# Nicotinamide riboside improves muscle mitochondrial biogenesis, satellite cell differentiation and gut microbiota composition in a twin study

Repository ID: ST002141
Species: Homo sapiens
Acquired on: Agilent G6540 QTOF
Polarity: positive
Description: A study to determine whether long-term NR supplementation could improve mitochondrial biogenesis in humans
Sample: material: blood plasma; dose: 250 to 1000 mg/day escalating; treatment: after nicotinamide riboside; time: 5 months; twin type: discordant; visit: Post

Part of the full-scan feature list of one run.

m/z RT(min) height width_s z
1417.225 4.73 4.9e2 5 -
444.337 4.73 4.5e2 6 -
92.981 4.73 4.1e2 7 -
1077.796 4.73 4.0e2 6 -
102.229 4.73 3.8e2 2 -
399.307 4.74 1.1e3 9 -
432.917 4.74 7.3e2 7 -
804.841 4.74 6.9e2 7 -
413.323 4.74 6.9e2 8 -
385.292 4.74 5.7e2 10 -
575.409 4.74 3.8e2 3 -
91.980 4.75 9.6e2 5 -
940.818 4.75 9.4e2 9 1
1348.739 4.75 9.4e2 9 -
1587.196 4.75 5.6e2 7 2
772.850 4.75 5.1e2 7 -
1145.780 4.75 5.1e2 7 -
1586.693 4.76 2.0e3 9 1
1008.806 4.76 1.2e3 9 -
1076.791 4.76 1.1e3 9 -
635.876 4.76 1.0e3 6 -
872.830 4.76 9.9e2 9 -
907.828 4.76 9.2e2 10 1
431.916 4.76 9.1e2 9 -
65.019 4.76 8.2e2 11 -
160.969 4.76 6.9e2 2 -
1383.236 4.76 6.1e2 9 -
55.078 4.76 5.7e2 4 -
1043.293 4.76 5.4e2 8 -
1485.216 4.76 5.4e2 8 -
1281.256 4.76 4.5e2 9 -
54.925 4.77 6.6e2 7 -
1111.283 4.77 6.4e2 6 2
1009.305 4.77 4.8e2 9 -
1144.780 4.79 1.5e3 9 -
1280.752 4.79 1.0e3 8 -
1416.729 4.79 9.7e2 9 -
1519.214 4.79 7.4e2 7 -
1247.258 4.79 6.4e2 9 2
1553.204 4.79 5.3e2 8 -
